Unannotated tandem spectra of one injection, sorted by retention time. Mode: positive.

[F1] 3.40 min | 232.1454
159.0682:100|172.0755:50|186.0898:40|158.0601:34|175.0564:21|162.0556:16|173.0845:14|190.0737:11|174.0929:11|177.0702:11

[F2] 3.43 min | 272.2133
270.1858:100|184.0779:88|159.0659:59|185.0852:27|160.0688:20|173.0686:13|137.0083:12|235.1115:12|106.0567:12|229.1683:11

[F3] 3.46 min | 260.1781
175.0630:100|159.0686:72|146.0613:28|147.0700:23|172.0784:22|188.0716:20|186.0838:19|162.0561:16|130.0639:16|160.0714:14

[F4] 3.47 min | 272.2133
270.1854:100|172.0762:94|159.0687:91|185.0809:73|184.0783:55|198.0919:34|168.0786:25|208.1195:19|160.0979:18|156.1032:18

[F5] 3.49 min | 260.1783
175.0633:100|159.0692:59|176.0655:36|188.0712:35|147.0681:25|172.0759:24|146.0645:23|186.0812:20|189.0780:13|163.0595:12

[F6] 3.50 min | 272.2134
159.0709:100|172.0779:89|270.1874:88|185.0837:37|184.0704:29|256.1717:21|186.0972:17|168.0850:14|161.0877:14|198.0829:13

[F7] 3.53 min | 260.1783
175.0649:100|159.0686:56|162.0572:32|147.0700:28|146.0609:22|186.0914:21|188.0725:17|184.0768:15|158.0620:14|160.0702:13

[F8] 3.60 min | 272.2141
159.0670:100|270.1867:99|172.0762:65|184.0736:53|185.0831:33|175.0588:20|160.0757:19|186.0848:16|132.0774:10|105.0678:10

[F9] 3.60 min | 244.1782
159.0668:100|172.0723:80|242.1595:41|184.0771:38|160.0700:36|175.0562:33|185.0895:25|155.8564:22|174.0556:21|186.0533:18

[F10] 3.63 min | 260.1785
175.0630:100|159.0695:89|146.0597:25|176.0673:24|147.0677:20|162.0563:20|172.0765:20|186.0904:20|188.0725:11|189.0735:11

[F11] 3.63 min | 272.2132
184.0760:100|172.0762:94|270.1865:83|185.0823:62|159.0691:61|186.0909:38|173.0758:26|198.0894:24|160.0699:22|168.0850:21

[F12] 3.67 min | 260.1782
175.0638:100|159.0688:61|198.0932:30|172.0742:29|162.0565:24|147.0687:21|186.0878:20|176.0693:18|146.0627:17|188.0732:16

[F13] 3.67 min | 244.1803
159.0682:100|172.0772:49|175.0623:31|184.0752:23|130.0707:13|173.0848:11|242.1546:11|158.0582:10|185.0849:10|160.0782:10

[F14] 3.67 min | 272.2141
270.1856:100|159.0708:87|172.0803:40|184.0777:32|160.0742:28|168.0766:20|186.0930:17|185.0849:15|173.0845:13|171.0582:8

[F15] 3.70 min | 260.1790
175.0629:100|159.0683:74|147.0689:23|176.0661:23|188.0704:23|186.0928:21|172.0793:19|258.1517:18|146.0590:16|184.0739:16

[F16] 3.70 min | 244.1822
159.0693:100|172.0778:72|160.0718:33|186.0877:30|184.0773:21|162.0555:19|175.0643:16|242.1554:16|173.0898:15|146.0592:14

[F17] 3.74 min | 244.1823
159.0696:100|172.0785:27|184.0791:15|175.0629:14|147.0635:13|146.0604:12|160.0745:12|186.0768:8|158.0598:8|173.0809:8

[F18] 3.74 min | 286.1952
184.0785:100|270.1848:96|160.0716:93|198.0965:75|175.0660:58|159.0680:40|172.0718:38|158.0626:25|284.1954:25|128.0532:22

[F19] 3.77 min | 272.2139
270.1834:100|159.0677:97|184.0751:94|185.0835:57|172.0732:37|146.0588:33|186.0914:20|168.0809:20|198.0929:17|188.0723:11

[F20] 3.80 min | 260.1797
159.0691:100|175.0637:61|172.0759:32|186.0909:32|162.0569:24|158.0611:19|147.0693:13|176.0673:12|160.0731:11|146.0590:10

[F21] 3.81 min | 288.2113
270.1870:100|159.0688:69|286.1842:28|271.1897:20|172.0754:20|184.0767:20|198.0919:13|175.0644:12|185.0790:9|199.0982:6

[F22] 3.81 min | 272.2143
159.0696:100|270.1849:93|184.0771:81|185.0837:52|172.0760:46|173.0797:25|186.0896:20|198.0891:10|130.0679:8|160.0753:8

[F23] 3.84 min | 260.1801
159.0690:100|175.0635:77|172.0773:38|186.0920:35|158.0597:21|162.0561:19|147.0693:18|176.0681:17|198.0924:14|188.0704:13

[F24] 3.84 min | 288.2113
270.1872:100|159.0697:89|286.1775:50|172.0772:25|175.0652:25|198.0888:22|158.0602:19|186.0895:19|271.1909:16|160.0773:13

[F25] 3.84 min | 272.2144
270.1847:100|159.0690:83|184.0766:65|172.0786:56|185.0845:22|186.0907:18|175.0646:17|173.0847:15|168.0824:10|160.0776:9

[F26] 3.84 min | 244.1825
159.0696:100|172.0765:48|175.0674:32|160.0762:15|186.0518:14|173.0799:10|242.1542:10|185.0829:10|198.0917:9|168.0907:7

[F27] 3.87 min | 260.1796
175.0636:100|159.0692:61|172.0781:30|188.0696:22|147.0700:20|186.0913:19|198.0915:18|146.0602:14|176.0678:13|258.1540:13

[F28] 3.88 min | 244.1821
159.0693:100|172.0768:45|242.1518:37|184.0778:33|185.0884:25|175.0697:15|146.0592:9|198.0969:8|168.0854:7|145.0534:7

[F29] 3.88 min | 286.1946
175.0648:100|159.0680:86|184.0766:81|198.0915:61|188.0746:37|186.0590:31|160.0723:30|174.0549:30|172.0727:29|162.0574:28

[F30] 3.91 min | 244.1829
159.0688:100|172.0766:47|160.0723:19|184.0764:16|242.1561:13|185.0824:11|173.0847:9|158.0612:6|186.0736:5

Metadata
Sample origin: Pseudomonas aeruginosa
Instrument: microTOF LC
Extract: ethyl acetate/methanol
Genotype: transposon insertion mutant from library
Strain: PA14
Dataset: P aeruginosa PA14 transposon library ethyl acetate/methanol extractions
